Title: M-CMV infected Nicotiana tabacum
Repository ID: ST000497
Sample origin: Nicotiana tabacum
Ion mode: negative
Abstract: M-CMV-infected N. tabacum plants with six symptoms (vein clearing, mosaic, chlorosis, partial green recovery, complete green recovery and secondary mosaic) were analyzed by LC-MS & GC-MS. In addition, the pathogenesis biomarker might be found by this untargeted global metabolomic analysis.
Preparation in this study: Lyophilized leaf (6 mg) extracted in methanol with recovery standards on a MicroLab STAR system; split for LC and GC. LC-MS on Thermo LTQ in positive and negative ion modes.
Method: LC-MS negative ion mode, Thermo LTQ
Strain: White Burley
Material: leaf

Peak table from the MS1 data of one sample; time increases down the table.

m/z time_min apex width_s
350.4 2.77 7.1e2 10
683.1 2.77 4.9e3 2
347.1 2.77 2.6e3 2
291.2 2.77 1.3e3 2
500.9 2.78 1.9e3 2
303.2 2.78 1.8e3 3
521.1 2.78 7.9e2 3
428.6 2.78 7.7e2 3
486.4 2.78 7.2e2 3
670.3 2.78 7.1e2 3
441.1 2.79 2.0e3 2
372.9 2.79 1.2e3 5
279.0 2.79 1.1e3 11
395.1 2.79 1.1e3 2
494.4 2.79 1.1e3 3
250.5 2.80 2.3e3 10
549.1 2.80 1.2e3 2
697.1 2.81 5.4e3 2
748.2 2.81 7.8e2 3
437.4 2.81 6.7e2 5
675.1 2.82 8.5e2 3
189.0 2.83 1.4e3 30
515.0 2.83 1.3e3 3
329.3 2.83 1.3e3 3
222.2 2.84 2.2e3 5
453.4 2.84 1.4e3 2
280.9 2.84 1.0e3 5
369.2 2.84 8.4e2 5
537.1 2.84 7.9e2 4
401.1 2.85 1.6e3 2
286.4 2.85 8.0e2 3
396.4 2.85 6.9e2 7
389.2 2.86 2.3e3 3
507.3 2.86 1.2e3 2
258.5 2.86 8.5e2 5
303.1 2.86 4.5e3 2
263.1 2.86 2.4e3 2
473.0 2.86 2.0e3 3
247.0 2.86 1.4e3 5
242.1 2.86 8.9e2 14
434.9 2.86 8.5e2 6
273.0 2.86 7.5e2 6
314.0 2.86 6.8e2 4
312.9 2.87 1.4e3 3
472.2 2.87 1.1e3 3
479.4 2.87 1.1e3 1
428.5 2.87 8.2e2 4
413.3 2.87 7.8e2 3
670.3 2.87 7.8e2 2
266.4 2.87 7.6e2 10
498.9 2.88 3.7e3 2
504.1 2.88 7.2e2 9
334.1 2.88 6.9e2 6
223.0 2.89 2.6e3 3
405.2 2.89 8.8e2 2
319.8 2.89 7.5e2 3
409.3 2.89 7.1e2 6
311.2 2.89 6.9e2 12
836.9 2.90 2.7e3 2
299.2 2.90 1.5e3 4
386.4 2.90 1.2e3 2
466.2 2.90 8.1e2 3
418.3 2.90 7.9e2 3
563.0 2.90 6.9e2 4
431.3 2.90 1.9e3 3
430.5 2.90 1.8e3 2
86.2 2.90 1.5e3 23
251.0 2.90 1.4e3 8
371.2 2.90 8.9e2 5
429.4 2.90 8.1e2 3
470.6 2.90 7.3e2 2
654.4 2.90 7.0e2 6
229.0 2.91 3.8e3 2
333.0 2.91 2.0e3 2
708.2 2.91 8.1e2 3
296.1 2.91 7.4e2 4
379.3 2.92 5.2e3 2
205.1 2.92 3.5e3 2
329.4 2.92 2.0e3 5
462.5 2.92 1.7e3 3
577.9 2.92 1.6e3 3
300.2 2.92 1.1e3 4
388.4 2.92 9.3e2 4
331.3 2.92 8.7e2 2
496.3 2.92 8.6e2 4
586.2 2.92 7.2e2 4
510.2 2.92 6.7e2 5
622.2 2.93 4.5e3 3
359.3 2.93 2.8e3 4
385.2 2.93 2.4e3 3
493.3 2.93 2.1e3 2
492.0 2.93 1.9e3 3
939.3 2.93 1.6e3 1
642.2 2.93 1.3e3 4
427.3 2.93 1.3e3 3
257.2 2.93 1.1e3 4
343.9 2.93 8.6e2 3
301.2 2.93 8.5e2 2
497.1 2.93 8.1e2 6
287.0 2.93 7.9e2 4
993.9 2.93 6.8e2 2
997.7 2.93 6.8e2 4
236.0 2.93 5.8e3 2
821.1 2.93 5.3e3 2
261.0 2.93 5.2e3 2
284.1 2.93 5.1e3 3
437.1 2.93 4.7e3 2
855.1 2.93 4.3e3 4
621.3 2.93 4.3e3 2
602.1 2.93 3.8e3 2
638.3 2.93 3.2e3 3
363.2 2.93 2.8e3 2
819.1 2.93 2.7e3 2
423.2 2.93 2.4e3 3
451.1 2.93 2.0e3 2
453.1 2.93 1.8e3 2
693.5 2.93 1.8e3 2
640.2 2.93 1.6e3 2
858.2 2.93 1.5e3 2
839.1 2.93 1.5e3 3
491.2 2.93 1.4e3 6
364.3 2.93 1.4e3 2
464.3 2.93 1.3e3 2
359.6 2.93 1.2e3 2
645.1 2.93 1.1e3 3
461.3 2.93 1.1e3 3
272.1 2.93 1.0e3 5
604.0 2.93 9.8e2 4
442.2 2.93 8.6e2 4
288.0 2.93 8.3e2 1
277.2 2.93 8.0e2 20
861.2 2.93 7.5e2 2
289.4 2.93 7.5e2 2
261.9 2.94 3.6e3 4
823.1 2.94 2.8e3 2
820.3 2.94 2.7e3 2
619.2 2.94 2.2e3 4
841.2 2.94 2.0e3 4
373.1 2.94 1.8e3 3
440.1 2.94 1.7e3 2
263.1 2.94 1.2e3 3
298.2 2.94 1.1e3 4
460.3 2.94 9.5e2 2
455.2 2.94 9.5e2 3
495.4 2.94 9.3e2 2
674.0 2.94 6.7e2 4
529.3 2.94 6.7e2 4
175.2 2.95 3.5e3 2
216.1 2.95 2.3e3 2
347.2 2.95 2.0e3 2
286.1 2.95 1.5e3 4
343.2 2.95 1.5e3 4
471.2 2.95 1.3e3 3
383.3 2.95 1.1e3 2
305.2 2.95 1.1e3 3
498.2 2.95 7.6e2 2
349.3 2.95 6.8e2 4
361.3 2.96 1.1e3 7
887.5 2.96 9.4e2 4
709.3 2.96 8.6e2 3
329.8 2.96 7.6e2 4
732.4 2.96 8.4e2 3
551.3 2.97 2.8e3 2
316.3 2.97 6.8e2 4
414.3 2.98 1.1e3 2
303.2 2.98 1.0e3 6
647.4 2.98 8.4e2 3
427.1 2.99 1.5e3 2
377.3 2.99 9.5e2 6
520.1 2.99 7.8e2 4
855.4 3.00 3.2e3 4
293.2 3.00 1.6e3 2
366.0 3.00 1.5e3 1
593.4 3.00 1.3e3 2
659.3 3.00 9.1e2 4
429.1 3.00 7.6e2 3
325.1 3.00 6.9e2 4
264.4 3.01 1.2e3 7
247.0 3.01 9.1e2 6
498.4 3.01 7.7e2 5
356.7 3.01 7.5e2 3
367.2 3.01 7.3e2 9
991.4 3.01 9.7e2 2
291.2 3.01 9.3e2 5
258.8 3.01 8.6e2 6
411.3 3.01 8.0e2 11
353.2 3.01 7.0e2 6
250.2 3.02 2.0e3 4
272.5 3.02 6.9e2 3
541.9 3.02 6.7e2 5
716.2 3.03 3.3e3 2
341.1 3.03 2.2e3 2
227.1 3.04 5.8e3 3
177.1 3.04 3.9e3 16
205.0 3.04 3.0e3 3
375.2 3.04 2.1e3 2
477.3 3.04 1.4e3 2
413.2 3.04 1.3e3 3
397.3 3.04 1.3e3 3
266.6 3.04 1.2e3 5
206.2 3.04 1.2e3 21
871.5 3.04 9.2e2 4
215.2 3.05 4.1e3 2
250.6 3.05 3.9e3 8
254.5 3.05 3.5e3 9
397.0 3.05 1.7e3 4
273.0 3.05 1.1e3 2
252.1 3.05 1.1e3 3
621.2 3.05 9.8e2 3
376.1 3.05 9.0e2 1
938.3 3.05 7.5e2 3
253.0 3.05 2.8e3 2
357.2 3.05 2.6e3 3
262.6 3.05 6.7e2 6
250.8 3.06 3.7e3 5
223.9 3.06 7.0e2 13
589.9 3.06 6.9e2 5
486.4 3.07 1.6e3 2
372.2 3.07 1.1e3 7
314.9 3.07 9.4e2 10
248.1 3.07 8.6e2 7
666.5 3.07 6.7e2 7
551.3 3.08 5.1e3 2
485.4 3.08 3.0e3 3
350.3 3.08 2.3e3 2
359.2 3.08 1.1e3 4
368.2 3.08 8.0e2 5
716.3 3.09 2.2e3 2
229.0 3.09 1.7e3 7
448.3 3.09 1.4e3 3
684.5 3.09 9.8e2 2
407.0 3.09 7.0e2 4
725.4 3.09 1.7e3 2
708.3 3.09 1.5e3 3
746.5 3.09 1.1e3 1
349.3 3.09 1.1e3 2
724.4 3.09 1.1e3 3
342.4 3.09 9.4e2 5
415.3 3.09 9.0e2 3
748.7 3.09 8.3e2 2
476.5 3.09 8.0e2 2
451.1 3.09 7.3e2 10
421.1 3.09 7.0e2 6
345.3 3.09 6.9e2 3
445.3 3.10 2.6e3 2
404.2 3.10 1.6e3 7
341.2 3.10 1.3e3 2
319.2 3.10 1.1e3 3
258.4 3.10 9.2e2 6
437.4 3.10 8.1e2 7
275.1 3.10 7.0e2 6
236.3 3.11 2.0e3 7
366.7 3.11 7.3e2 3
645.2 3.12 1.1e3 3
435.3 3.13 1.1e3 12
472.2 3.13 7.6e2 8
430.2 3.13 2.6e3 5
479.3 3.13 2.4e3 2
228.8 3.13 2.2e3 13
450.1 3.13 1.7e3 2
317.3 3.13 1.3e3 9
453.0 3.13 1.2e3 2
481.2 3.13 1.0e3 4
566.9 3.13 9.4e2 2
470.9 3.13 9.0e2 1
225.1 3.14 6.0e3 2
214.2 3.14 3.1e3 3
869.4 3.14 2.2e3 2
853.3 3.14 1.9e3 2
319.7 3.14 7.8e2 3
206.9 3.15 2.7e3 10
160.2 3.15 1.9e3 27
261.1 3.15 1.3e3 5
523.3 3.15 1.1e3 2
301.3 3.15 7.3e2 5
371.2 3.15 6.8e2 4
86.2 3.16 1.4e3 13
365.3 3.16 9.0e2 8
474.2 3.16 6.8e2 12
361.3 3.17 1.7e3 2
428.3 3.17 1.6e3 3
572.2 3.17 1.2e3 9
316.1 3.17 1.2e3 6
401.3 3.17 1.1e3 3
366.3 3.17 1.1e3 4
314.1 3.17 1.0e3 6
328.1 3.17 5.2e3 2
325.9 3.17 5.2e3 3
507.1 3.17 4.2e3 2
511.1 3.17 4.2e3 2
484.2 3.17 3.9e3 4
280.0 3.17 3.8e3 1
754.1 3.17 3.3e3 2
768.1 3.17 3.2e3 2
429.1 3.17 3.1e3 2
752.1 3.17 3.0e3 2
305.1 3.17 2.6e3 2
770.2 3.17 2.6e3 2
510.4 3.17 2.5e3 4
307.0 3.17 2.5e3 3
304.0 3.17 2.3e3 2
431.1 3.17 2.3e3 2
289.9 3.17 2.2e3 2
756.2 3.17 1.6e3 1
288.0 3.17 1.6e3 3
335.2 3.17 1.4e3 4
766.1 3.17 1.3e3 3
772.1 3.17 1.1e3 1
540.9 3.17 1.0e3 5
424.1 3.17 1.0e3 2
712.6 3.17 9.6e2 4
527.1 3.17 9.1e2 3
673.3 3.18 3.5e3 2
327.0 3.18 2.4e3 3
716.4 3.18 1.8e3 4
289.1 3.18 1.6e3 3
996.7 3.18 1.4e3 2
303.1 3.18 1.2e3 3
444.3 3.18 7.4e2 3
359.6 3.18 7.0e2 4
591.0 3.18 6.8e2 5
939.4 3.19 4.1e3 2
327.3 3.19 1.9e3 5
625.1 3.19 1.8e3 2
350.2 3.19 1.8e3 3
709.3 3.19 1.5e3 3
382.0 3.19 1.2e3 2
251.2 3.19 8.9e2 3
325.2 3.19 7.3e2 7
351.2 3.19 7.1e2 5
226.1 3.20 2.7e3 2
838.6 3.20 1.7e3 2
543.3 3.20 1.2e3 4
419.2 3.20 1.1e3 5
456.4 3.20 1.1e3 3
457.0 3.20 4.1e3 2
725.4 3.20 3.1e3 2
861.3 3.20 1.0e3 3
307.3 3.20 6.9e2 4
321.1 3.21 1.5e3 2
686.5 3.21 1.4e3 2
405.2 3.22 1.7e3 3
313.3 3.22 1.1e3 4
275.1 3.23 3.5e3 1
557.1 3.23 2.5e3 4
684.4 3.23 2.5e3 3
398.4 3.23 1.9e3 2
467.2 3.23 1.6e3 2
765.3 3.23 1.2e3 3
399.2 3.23 1.0e3 3
595.2 3.23 1.0e3 4
485.2 3.23 8.7e2 2
259.0 3.23 8.7e2 5
539.2 3.23 7.9e2 8
311.3 3.23 7.8e2 14
400.4 3.23 7.6e2 6
356.5 3.23 7.3e2 8
416.4 3.24 1.3e3 3
720.2 3.24 1.1e3 3
596.1 3.24 9.7e2 8
983.4 3.24 9.7e2 6
423.2 3.24 8.8e2 4
693.3 3.24 7.9e2 5
333.1 3.24 7.6e2 4
764.7 3.24 7.5e2 4
571.1 3.25 3.5e3 3
573.2 3.25 2.1e3 4
720.4 3.25 1.9e3 3
465.1 3.25 1.0e3 6
679.2 3.25 9.8e2 2
954.5 3.25 7.8e2 3
736.3 3.25 7.8e2 2
315.2 3.25 3.8e3 2
596.7 3.25 2.1e3 4
597.6 3.25 1.9e3 6
348.6 3.25 1.6e3 3
365.2 3.25 1.5e3 2
314.4 3.25 1.3e3 2
981.4 3.25 1.2e3 2
742.1 3.25 1.0e3 3
412.4 3.25 8.7e2 9
819.5 3.25 7.6e2 2
705.6 3.25 7.1e2 3
680.3 3.25 7.0e2 2
413.3 3.26 4.4e3 2
730.5 3.26 1.8e3 3
736.8 3.26 1.0e3 4
585.0 3.27 3.0e3 2
228.5 3.27 2.4e3 5
373.1 3.27 1.6e3 3
451.2 3.27 1.5e3 6
871.4 3.27 1.4e3 3
347.2 3.27 8.3e2 2
578.9 3.27 7.5e2 4
381.3 3.28 5.6e3 2
821.4 3.28 1.5e3 2
670.4 3.28 1.3e3 3
342.2 3.28 9.3e2 2
923.4 3.28 7.3e2 5
908.2 3.29 7.1e2 5
